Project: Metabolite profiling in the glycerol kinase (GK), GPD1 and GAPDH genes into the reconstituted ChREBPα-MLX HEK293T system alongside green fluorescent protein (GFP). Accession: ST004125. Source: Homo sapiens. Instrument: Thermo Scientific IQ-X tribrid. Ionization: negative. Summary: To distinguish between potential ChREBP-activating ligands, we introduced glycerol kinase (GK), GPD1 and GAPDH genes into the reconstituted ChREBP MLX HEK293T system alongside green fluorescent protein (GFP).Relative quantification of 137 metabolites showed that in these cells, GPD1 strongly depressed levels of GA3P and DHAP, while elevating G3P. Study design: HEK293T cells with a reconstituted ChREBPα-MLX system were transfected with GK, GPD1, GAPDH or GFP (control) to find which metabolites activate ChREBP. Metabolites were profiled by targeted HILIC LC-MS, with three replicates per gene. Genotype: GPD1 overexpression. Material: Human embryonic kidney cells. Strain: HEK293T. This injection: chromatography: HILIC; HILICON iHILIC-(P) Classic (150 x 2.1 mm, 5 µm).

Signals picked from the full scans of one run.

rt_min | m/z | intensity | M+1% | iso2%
15.20 | 529.730 | 1.4e4 | - | -
15.23 | 536.704 | 1.6e5 | - | -
15.23 | 618.649 | 1.3e5 | - | -
15.23 | 498.710 | 1.1e5 | - | -
15.23 | 580.693 | 7.5e4 | - | -
15.23 | 538.702 | 6.9e4 | - | -
15.23 | 620.648 | 6.2e4 | - | -
15.23 | 458.755 | 5.8e4 | - | -
15.23 | 260.905 | 5.0e4 | - | -
15.23 | 658.642 | 4.3e4 | - | -
15.23 | 740.587 | 4.3e4 | - | -
15.23 | 139.975 | 4.1e4 | - | -
15.23 | 374.831 | 4.1e4 | - | -
15.23 | 420.800 | 4.0e4 | - | -
15.23 | 298.861 | 3.8e4 | - | -
15.23 | 334.838 | 3.6e4 | - | -
15.23 | 97.965 | 3.6e4 | - | -
15.23 | 439.761 | 3.6e4 | - | -
15.23 | 582.692 | 3.5e4 | - | -
15.23 | 756.561 | 3.0e4 | - | -
15.23 | 742.586 | 2.8e4 | - | -
15.23 | 674.616 | 2.8e4 | - | -
15.23 | 179.911 | 2.6e4 | - | -
15.23 | 220.897 | 2.3e4 | - | -
15.23 | 460.754 | 2.2e4 | - | -
15.23 | 362.796 | 2.1e4 | - | -
15.23 | 301.828 | 2.1e4 | - | -
15.23 | 320.862 | 2.1e4 | - | -
15.23 | 758.560 | 1.9e4 | - | -
15.23 | 236.875 | 1.9e4 | - | -
15.23 | 878.499 | 1.8e4 | - | -
15.23 | 138.947 | 1.8e4 | - | -
15.23 | 578.714 | 1.7e4 | - | -
15.23 | 676.614 | 1.7e4 | - | -
15.23 | 236.872 | 1.7e4 | - | -
15.23 | 172.926 | 1.7e4 | - | -
15.23 | 495.727 | 1.6e4 | - | -
15.23 | 704.630 | 1.6e4 | - | -
15.23 | 594.688 | 1.6e4 | - | -
15.23 | 720.604 | 1.5e4 | - | -
15.23 | 840.544 | 1.4e4 | - | -
15.23 | 182.910 | 1.4e4 | - | -
15.23 | 680.650 | 1.4e4 | - | -
15.25 | 196.926 | 7.7e4 | - | -
15.25 | 552.678 | 6.8e4 | - | -
15.25 | 634.623 | 6.4e4 | - | -
15.25 | 596.667 | 6.1e4 | - | -
15.25 | 436.773 | 5.2e4 | - | -
15.25 | 317.823 | 4.0e4 | - | -
15.25 | 636.622 | 3.9e4 | - | -
15.25 | 554.676 | 3.8e4 | - | -
15.25 | 240.857 | 3.7e4 | - | -
15.25 | 598.666 | 3.2e4 | - | -
15.25 | 252.892 | 2.4e4 | - | -
15.25 | 718.606 | 2.3e4 | - | -
15.25 | 500.708 | 2.0e4 | - | -
15.25 | 650.597 | 2.0e4 | - | -
15.25 | 373.789 | 1.7e4 | - | -
15.25 | 390.805 | 1.7e4 | - | -
15.25 | 734.579 | 1.4e4 | - | -
15.25 | 455.735 | 1.4e4 | - | -
15.28 | 430.739 | 1.2e5 | - | -
15.28 | 512.685 | 9.9e4 | - | -
15.28 | 432.737 | 5.6e4 | - | -
15.28 | 514.683 | 5.2e4 | - | -
15.28 | 474.729 | 4.7e4 | - | -
15.28 | 74.968 | 3.2e4 | - | -
15.28 | 612.641 | 2.7e4 | - | -
15.28 | 568.652 | 2.3e4 | - | -
15.28 | 476.728 | 1.9e4 | - | -
15.28 | 438.772 | 1.8e4 | - | -
15.28 | 614.639 | 1.8e4 | - | -
15.28 | 378.770 | 1.6e4 | - | -
15.31 | 116.962 | 6.7e4 | - | -
15.34 | 95.986 | 2.3e5 | - | -
15.34 | 97.984 | 1.9e4 | - | -
15.34 | 100.965 | 1.9e4 | - | -
15.34 | 160.956 | 1.7e4 | - | -
15.34 | 130.975 | 1.6e4 | - | -
15.34 | 134.926 | 1.5e4 | - | -
15.34 | 144.991 | 1.4e4 | - | -
15.36 | 90.936 | 2.6e4 | - | -
15.39 | 310.877 | 3.5e4 | - | -
15.39 | 124.007 | 1.5e4 | - | -
15.42 | 96.977 | 2.4e4 | - | -
15.44 | 224.165 | 4.0e4 | 16 | -
15.55 | 112.985 | 7.4e4 | - | -
15.55 | 101.024 | 7.1e4 | - | -
15.55 | 102.020 | 4.2e4 | - | -
15.55 | 115.003 | 1.5e4 | - | -
15.58 | 122.967 | 2.2e5 | - | -
15.58 | 162.960 | 1.1e5 | - | -
15.58 | 244.905 | 9.0e4 | - | -
15.58 | 91.030 | 2.8e4 | - | -
15.58 | 350.870 | 2.6e4 | - | -
15.58 | 366.844 | 2.3e4 | - | -
15.58 | 432.815 | 1.9e4 | - | -
15.61 | 145.098 | 2.8e4 | - | -
15.63 | 140.046 | 1.4e4 | - | -
15.66 | 166.957 | 1.1e5 | - | -
15.66 | 188.939 | 1.0e5 | - | -
15.66 | 228.932 | 7.6e4 | - | -
15.66 | 310.877 | 4.1e4 | - | -
15.66 | 100.040 | 2.8e4 | - | -
15.66 | 184.968 | 1.7e4 | - | -
15.71 | 101.024 | 8.4e4 | - | -
15.71 | 306.076 | 3.3e4 | - | -
15.74 | 96.977 | 3.2e4 | - | -
15.74 | 123.056 | 1.5e4 | - | -
15.77 | 118.958 | 5.5e4 | - | -
15.80 | 122.967 | 1.5e5 | - | -
15.80 | 162.960 | 6.7e4 | - | -
15.80 | 188.939 | 6.0e4 | - | -
15.80 | 228.931 | 4.5e4 | - | -
15.80 | 350.870 | 2.1e4 | - | -
15.80 | 78.959 | 2.1e4 | - | -
15.85 | 95.980 | 5.3e4 | - | -
15.88 | 126.031 | 5.2e4 | - | -
15.88 | 114.902 | 2.2e4 | - | -
15.91 | 97.029 | 1.5e4 | - | -
15.93 | 212.075 | 2.3e4 | - | -
15.93 | 125.024 | 1.7e4 | - | -
15.96 | 179.056 | 1.3e5 | - | -
15.96 | 98.967 | 6.3e4 | - | -
15.96 | 84.009 | 1.5e4 | - | -
15.99 | 121.041 | 9.6e4 | - | -
15.99 | 96.977 | 3.5e4 | - | -
16.01 | 118.051 | 1.5e5 | 5 | -
16.10 | 121.041 | 9.6e4 | - | -
16.10 | 112.986 | 7.8e4 | - | -
16.12 | 122.025 | 2.7e4 | - | -
16.12 | 157.123 | 1.5e4 | - | -
16.20 | 96.009 | 5.6e4 | - | -
16.20 | 91.040 | 3.7e4 | - | -
16.20 | 113.024 | 2.2e4 | - | -
16.23 | 112.985 | 7.5e4 | - | -
16.26 | 90.028 | 8.9e4 | - | -
16.26 | 115.059 | 2.3e4 | - | -
16.28 | 164.071 | 2.4e4 | - | -
16.34 | 96.977 | 3.1e4 | - | -
16.42 | 122.967 | 1.4e5 | - | -
16.42 | 162.960 | 1.3e5 | - | -
16.42 | 130.087 | 1.0e5 | - | -
16.42 | 228.932 | 8.7e4 | - | -
16.42 | 188.939 | 7.2e4 | - | -
16.42 | 116.928 | 6.9e4 | - | -
16.42 | 166.957 | 5.9e4 | - | -
16.42 | 244.906 | 5.9e4 | - | -
16.42 | 248.973 | 4.3e4 | - | -
16.42 | 310.877 | 3.5e4 | - | -
16.42 | 350.870 | 2.8e4 | - | -
16.45 | 112.985 | 7.9e4 | - | -
16.50 | 101.024 | 9.2e4 | - | -
16.50 | 73.029 | 1.7e4 | - | -
16.53 | 126.031 | 5.5e4 | - | -
16.56 | 94.993 | 2.2e5 | - | -
16.56 | 134.047 | 1.7e5 | - | -
16.56 | 116.072 | 9.9e4 | - | -
16.56 | 161.045 | 3.5e4 | - | -
16.56 | 283.264 | 1.8e4 | - | -
16.58 | 90.971 | 2.7e4 | - | -
16.64 | 102.020 | 4.7e4 | - | -
16.64 | 85.004 | 1.9e4 | - | -
16.67 | 88.004 | 1.4e4 | - | -
16.69 | 94.983 | 2.6e4 | - | -
16.72 | 162.960 | 2.2e4 | - | -
16.72 | 188.939 | 1.5e4 | - | -
16.75 | 127.051 | 2.9e4 | - | -
16.80 | 112.985 | 7.9e4 | - | -
16.83 | 124.040 | 4.2e4 | - | -
16.83 | 170.997 | 1.6e4 | - | -
16.86 | 98.967 | 6.5e4 | - | -
16.86 | 265.148 | 5.8e4 | 15 | -
16.86 | 123.045 | 2.2e4 | - | -
16.88 | 112.040 | 3.5e4 | - | -
16.91 | 176.843 | 3.5e4 | - | -
16.94 | 93.034 | 2.8e4 | - | -
16.94 | 143.035 | 1.6e4 | - | -
17.02 | 94.993 | 2.1e5 | - | -
17.05 | 126.031 | 5.2e4 | - | -
17.07 | 88.040 | 2.3e5 | - | -
17.10 | 85.029 | 2.1e4 | - | -
17.13 | 76.970 | 2.1e5 | - | -
17.15 | 96.970 | 2.1e5 | - | -
17.15 | 102.020 | 5.0e4 | - | -
17.18 | 112.985 | 7.9e4 | - | -
17.18 | 178.843 | 2.2e4 | - | -
17.18 | 87.045 | 2.1e4 | - | -
17.21 | 115.004 | 1.8e4 | - | -
17.24 | 95.980 | 5.7e4 | - | -
17.24 | 95.025 | 2.3e4 | - | -
17.29 | 98.967 | 6.4e4 | - | -
17.29 | 129.039 | 1.7e4 | - | -
17.32 | 91.028 | 1.9e4 | - | -
17.34 | 126.031 | 5.3e4 | - | -
17.40 | 142.051 | 5.7e4 | - | -
17.40 | 157.062 | 3.7e4 | - | -
17.40 | 308.186 | 1.4e4 | - | -
17.43 | 255.233 | 3.7e4 | - | -
17.43 | 172.970 | 1.8e4 | - | -
